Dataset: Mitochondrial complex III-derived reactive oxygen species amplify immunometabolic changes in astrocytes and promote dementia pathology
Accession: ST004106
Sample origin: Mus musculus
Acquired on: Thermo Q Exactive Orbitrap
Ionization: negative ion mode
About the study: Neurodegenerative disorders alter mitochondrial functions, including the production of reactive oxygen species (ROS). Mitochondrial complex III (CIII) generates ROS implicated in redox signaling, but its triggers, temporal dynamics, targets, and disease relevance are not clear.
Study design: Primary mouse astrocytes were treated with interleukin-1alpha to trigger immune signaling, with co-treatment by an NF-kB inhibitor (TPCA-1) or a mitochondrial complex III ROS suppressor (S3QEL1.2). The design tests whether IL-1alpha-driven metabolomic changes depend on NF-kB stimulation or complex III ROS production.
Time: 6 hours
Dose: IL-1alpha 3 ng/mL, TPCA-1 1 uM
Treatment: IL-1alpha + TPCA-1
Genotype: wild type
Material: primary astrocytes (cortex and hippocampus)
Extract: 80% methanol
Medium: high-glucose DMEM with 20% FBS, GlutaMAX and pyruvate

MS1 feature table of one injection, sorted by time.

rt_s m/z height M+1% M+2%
725 252.988 5.1e4 - -
725 153.019 4.3e4 - -
726 232.010 3.7e5 - -
726 291.083 3.1e5 - -
726 443.046 2.7e5 - -
726 120.981 2.5e5 - -
726 632.099 2.0e5 - -
726 292.019 1.2e5 - -
726 211.025 1.2e5 - -
726 517.112 1.0e5 - -
726 289.995 1.0e5 - -
726 654.083 9.6e4 - -
726 503.999 8.5e4 - -
726 519.041 8.2e4 - -
726 269.941 5.9e4 - -
726 584.066 5.5e4 - -
726 565.112 5.0e4 - -
726 236.929 4.9e4 - -
726 314.013 4.1e4 - -
726 130.039 4.0e4 - -
726 227.202 3.5e4 - -
726 172.098 3.3e4 - -
726 180.900 3.3e4 - -
726 113.061 2.9e4 - -
727 177.040 3.9e5 - -
727 508.012 2.1e5 25 -
727 637.057 1.9e5 18 -
727 370.054 6.1e4 - -
727 180.066 5.6e4 - -
727 387.071 4.9e4 - -
727 201.017 4.5e4 - -
727 154.026 3.8e4 - -
727 140.994 3.4e4 - -
727 152.046 3.1e4 - -
729 170.833 1.7e5 - -
729 323.028 1.5e5 - -
729 132.868 1.1e5 - -
729 135.895 1.1e5 - -
729 139.007 6.9e4 - -
729 283.060 6.7e4 - -
729 322.044 6.2e4 - -
729 234.976 5.4e4 - -
729 156.925 5.2e4 - -
729 177.982 3.6e4 - -
729 216.051 3.5e4 - -
729 195.041 2.5e4 - -
730 243.027 9.7e4 - -
730 245.033 3.0e4 - -
730 110.036 2.9e4 - -
731 341.004 1.8e5 - -
731 344.038 1.5e5 - -
731 817.110 1.4e5 - -
731 322.114 1.1e5 - -
731 638.126 8.4e4 - -
731 380.026 7.6e4 - -
731 824.175 5.7e4 - -
731 302.064 5.2e4 - -
731 261.026 3.9e4 - -
731 156.005 3.8e4 - -
731 149.994 3.0e4 - -
731 150.019 2.9e4 - -
731 204.070 2.8e4 - -
732 324.945 1.6e5 - -
732 839.092 1.6e5 23 -
732 684.051 1.1e5 - -
732 228.957 9.3e4 - -
732 331.043 8.0e4 - -
732 476.074 5.9e4 - -
732 460.085 5.4e4 - -
732 123.028 3.8e4 - -
732 106.041 3.3e4 - -
733 307.151 2.7e5 11 -
733 335.157 2.5e5 - -
733 268.916 1.9e5 - -
733 417.037 1.6e5 - -
733 265.974 1.6e5 - -
733 398.955 1.4e5 - -
733 151.521 1.3e5 - -
733 710.046 6.3e4 - -
733 201.052 6.2e4 - -
733 688.065 5.6e4 - -
733 344.022 5.3e4 - -
733 362.031 4.9e4 - -
733 165.067 3.4e4 - -
733 236.992 3.4e4 - -
735 326.934 2.9e5 - -
735 726.033 2.8e5 - -
735 257.033 1.1e5 - -
735 112.052 7.1e4 - -
735 166.051 5.7e4 - -
735 127.004 5.4e4 - -
735 171.139 4.4e4 - -
735 497.102 4.1e4 - -
736 388.065 3.5e5 - -
736 193.953 3.2e5 - -
736 268.983 2.4e5 - -
736 197.895 2.2e5 - -
736 704.051 1.4e5 - -
736 186.040 1.2e5 - -
736 86.025 1.0e5 - -
736 347.039 7.5e4 - -
736 711.116 6.5e4 - -
736 121.031 5.9e4 - -
736 148.033 5.2e4 - -
736 219.062 4.6e4 - -
736 92.025 3.3e4 - -
736 180.030 2.9e4 - -
737 308.005 3.7e5 - -
737 405.982 3.7e5 - -
737 135.945 2.7e5 - -
737 257.007 1.5e5 - -
737 224.023 1.4e5 - -
737 387.117 9.0e4 - -
737 125.044 7.6e4 - -
737 189.051 7.3e4 - -
737 94.030 6.8e4 - -
738 523.998 2.3e5 - -
738 178.960 1.8e5 - -
738 404.053 1.7e5 - -
738 110.025 1.4e5 - -
739 73.029 3.6e5 - -
739 214.996 3.0e5 - -
739 513.822 3.0e5 - -
739 241.059 2.6e5 - -
739 339.036 1.6e5 - -
739 78.955 1.6e5 - -
739 262.093 1.3e5 - -
739 158.921 1.0e5 - -
741 245.007 3.1e5 - -
741 78.956 2.7e5 - -
741 608.836 2.1e5 - -
742 140.976 3.9e5 - -
742 314.892 2.6e5 - -
742 264.952 2.5e5 - -
742 138.980 8.0e4 - -
743 184.986 3.3e5 - -
743 202.072 3.3e5 - -
743 99.009 2.8e5 - -
743 73.215 1.3e5 - -
743 414.867 1.1e5 - -
744 73.232 3.4e5 - -
744 292.945 3.3e5 - -
744 880.782 2.8e5 - -
744 97.976 1.6e5 - -
744 742.331 8.9e4 - -
744 77.884 7.3e4 - -
745 194.967 3.8e5 - -
745 276.936 3.7e5 - -
745 176.874 3.5e5 - -
745 194.969 3.5e5 - -
745 510.844 3.4e5 - -
745 415.845 3.3e5 - -
745 146.028 2.5e5 - -
745 96.984 2.0e5 - -
745 293.055 2.0e5 - -
745 78.962 1.0e5 - -
747 79.966 2.8e5 - -
747 277.033 2.2e5 - -
747 189.051 1.8e5 - -
747 490.880 6.7e4 - -
748 80.963 2.1e5 - -
748 175.947 2.1e5 - -
748 194.915 2.0e5 - -
748 181.072 2.0e5 - -
748 634.744 1.9e5 - -
749 194.974 2.2e5 - -
749 100.004 1.5e5 - -
749 125.035 1.4e5 - -
749 176.960 5.9e4 - -
749 180.059 5.3e4 - -
750 732.722 2.7e5 - -
750 157.014 2.3e5 - -
750 140.035 2.0e5 - -
750 83.025 2.0e5 - -
750 258.926 4.6e4 - -
751 238.981 3.8e5 - -
751 255.233 1.9e5 - -
751 203.056 1.4e5 - -
751 296.894 6.2e4 - -
753 416.841 1.7e5 - -
753 652.755 1.2e5 - -
753 840.307 1.1e5 - -
753 261.028 1.1e5 - -
753 139.015 1.1e5 - -
754 236.902 2.7e5 - -
754 146.025 2.2e5 - -
754 193.035 1.5e5 - -
754 194.976 1.1e5 - -
755 145.050 1.9e5 - -
755 191.056 1.5e5 - -
755 71.014 9.5e4 - -
755 222.070 9.0e4 - -
756 96.995 2.7e5 - -
756 195.021 2.2e5 - -
756 155.046 1.1e5 - -
756 177.000 1.0e5 - -
756 158.046 8.7e4 - -
756 154.062 6.9e4 - -
758 198.917 3.0e5 - -
758 125.024 2.9e5 - -
